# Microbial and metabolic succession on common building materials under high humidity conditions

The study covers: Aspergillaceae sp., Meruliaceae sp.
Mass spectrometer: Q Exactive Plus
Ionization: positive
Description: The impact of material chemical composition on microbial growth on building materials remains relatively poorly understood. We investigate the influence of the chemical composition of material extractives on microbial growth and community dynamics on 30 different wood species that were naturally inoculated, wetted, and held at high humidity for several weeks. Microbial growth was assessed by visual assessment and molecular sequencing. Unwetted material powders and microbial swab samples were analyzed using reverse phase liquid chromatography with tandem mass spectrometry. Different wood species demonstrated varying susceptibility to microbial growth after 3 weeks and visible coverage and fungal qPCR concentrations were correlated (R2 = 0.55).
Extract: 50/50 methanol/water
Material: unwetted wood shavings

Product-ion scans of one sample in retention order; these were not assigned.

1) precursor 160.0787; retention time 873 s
MZ | 113.9636 | 118.0317 | 75.0260 | 92.0525 | 97.9687 | 72.9370 | 117.9591 | 131.0489 | 133.0647 | 56.9422 | 141.9581 | 114.0909 | 136.0422 | 119.9569
I(rel) | 100 | 41 | 27 | 22 | 20 | 15 | 13 | 12 | 11 | 8 | 7 | 7 | 7 | 6

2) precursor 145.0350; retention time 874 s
MZ | 103.9554 | 104.0085 | 121.9659 | 122.0190 | 100.0755 | 62.9291 | 84.9595 | 131.9616 | 72.0090 | 63.0039 | 136.0346 | 135.9815 | 82.0650
I(rel) | 100 | 33 | 31 | 31 | 20 | 15 | 7 | 6 | 5 | 3 | 3 | 3 | 3

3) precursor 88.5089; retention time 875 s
MZ | 70.0649 | 72.0441 | 61.0283 | 64.0187
I(rel) | 100 | 74 | 44 | 17

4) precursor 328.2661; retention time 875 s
MZ | 246.8617 | 75.0259 | 264.8721 | 218.8669 | 98.9839 | 236.8773 | 117.0728 | 286.2191 | 190.8721 | 208.8826 | 93.0366 | 304.2294 | 245.8660 | 172.8612
I(rel) | 100 | 79 | 41 | 29 | 28 | 18 | 16 | 14 | 14 | 12 | 5 | 5 | 5 | 5

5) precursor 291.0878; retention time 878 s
MZ | 157.0835 | 208.9118 | 226.9223 | 221.0470 | 203.0367 | 245.0821 | 263.0929 | 185.0261 | 115.9591 | 176.8198 | 206.9160 | 113.9640 | 157.0442 | 52.9505
I(rel) | 100 | 56 | 49 | 11 | 10 | 8 | 8 | 7 | 6 | 6 | 6 | 6 | 5 | 4

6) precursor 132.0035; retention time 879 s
MZ | 113.9635 | 115.9639 | 117.9593 | 88.0041 | 78.9988 | 72.9370 | 89.0017 | 114.9658 | 79.9965 | 75.0260 | 127.9791 | 98.9612 | 87.0041 | 83.9965
I(rel) | 100 | 99 | 49 | 48 | 44 | 36 | 25 | 23 | 22 | 18 | 9 | 8 | 7 | 6

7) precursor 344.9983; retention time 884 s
MZ | 75.0260 | 286.2192 | 303.9722 | 304.2289 | 298.9666 | 280.9567 | 321.9824 | 117.0728 | 327.0760 | 137.0585 | 189.0202 | 98.9836 | 258.1871 | 247.9276
I(rel) | 100 | 88 | 43 | 40 | 23 | 20 | 20 | 19 | 6 | 5 | 4 | 4 | 3 | 3

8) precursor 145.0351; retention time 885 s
MZ | 103.9555 | 104.0086 | 122.0192 | 121.9660 | 100.0756 | 62.9292 | 84.9596 | 131.9618 | 136.0347 | 72.0090
I(rel) | 100 | 44 | 42 | 33 | 17 | 17 | 8 | 6 | 5 | 5

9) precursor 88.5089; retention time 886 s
MZ | 61.0284 | 70.0650 | 72.0444 | 52.0798
I(rel) | 100 | 98 | 25 | 17

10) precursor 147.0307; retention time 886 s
MZ | 105.9536 | 124.0147 | 123.9642 | 100.0755 | 64.9273 | 106.0040 | 113.9636 | 130.0078 | 138.0302 | 78.9970 | 82.0649 | 133.9598 | 72.9370 | 73.0646
I(rel) | 100 | 54 | 33 | 30 | 17 | 14 | 14 | 7 | 6 | 5 | 5 | 5 | 5 | 5

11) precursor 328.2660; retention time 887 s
MZ | 246.8618 | 75.0259 | 218.8669 | 264.8720 | 98.9840 | 208.8825 | 236.8766 | 190.8721 | 117.0725 | 286.2190 | 172.8617 | 93.0366 | 304.2309
I(rel) | 100 | 82 | 50 | 42 | 42 | 32 | 31 | 29 | 12 | 10 | 7 | 6 | 5

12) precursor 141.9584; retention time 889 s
MZ | 70.0125 | 61.0074 | 79.0177 | 56.9650 | 77.0202 | 102.0129 | 113.9636
I(rel) | 100 | 81 | 41 | 11 | 5 | 5 | 5

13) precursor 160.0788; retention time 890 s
MZ | 113.9636 | 118.0317 | 97.9687 | 75.0259 | 92.0525 | 72.9370 | 141.9584 | 133.0645 | 131.0491 | 56.9424 | 127.9792 | 136.0422 | 117.9595 | 74.0419
I(rel) | 100 | 35 | 22 | 21 | 18 | 14 | 13 | 11 | 8 | 8 | 7 | 6 | 6 | 5

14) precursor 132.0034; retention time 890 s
MZ | 113.9635 | 72.9370 | 115.9639 | 117.9594 | 88.0041 | 78.9989 | 89.0018 | 114.9653 | 75.0260 | 79.9965 | 127.9793 | 73.0648 | 90.9476 | 98.9612
I(rel) | 100 | 71 | 67 | 36 | 34 | 26 | 18 | 13 | 13 | 11 | 8 | 7 | 7 | 6

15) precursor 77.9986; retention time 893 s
MZ | 63.9978 | 61.0106 | 70.9971 | 72.4471 | 56.9647
I(rel) | 100 | 32 | 6 | 6 | 6

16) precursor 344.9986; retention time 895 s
MZ | 303.9722 | 75.0260 | 298.9670 | 286.2197 | 321.9818 | 280.9557 | 304.2306 | 216.9942 | 117.0727 | 230.2128 | 327.0778 | 98.9836 | 202.9782 | 93.0363
I(rel) | 100 | 94 | 72 | 61 | 53 | 51 | 28 | 17 | 15 | 6 | 5 | 5 | 5 | 5

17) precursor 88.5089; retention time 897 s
MZ | 70.0649 | 61.0284 | 72.0442 | 56.9649
I(rel) | 100 | 86 | 50 | 20

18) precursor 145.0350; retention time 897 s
MZ | 103.9554 | 104.0085 | 122.0190 | 121.9659 | 100.0755 | 84.9595 | 62.9291 | 131.9613 | 136.0349 | 72.0089 | 113.9636 | 63.0038 | 82.0650 | 135.9818
I(rel) | 100 | 54 | 51 | 32 | 25 | 15 | 14 | 6 | 6 | 5 | 5 | 4 | 4 | 3

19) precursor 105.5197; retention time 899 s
MZ | 95.0488 | 77.0384 | 72.9370 | 56.9648 | 70.0124 | 62.0381
I(rel) | 100 | 73 | 32 | 29 | 14 | 11

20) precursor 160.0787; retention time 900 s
MZ | 113.9635 | 97.9686 | 118.0316 | 72.9370 | 141.9584 | 75.0260 | 92.0524 | 56.9424 | 127.9790 | 133.0646 | 131.0491
I(rel) | 100 | 22 | 16 | 13 | 10 | 10 | 9 | 8 | 8 | 7 | 4
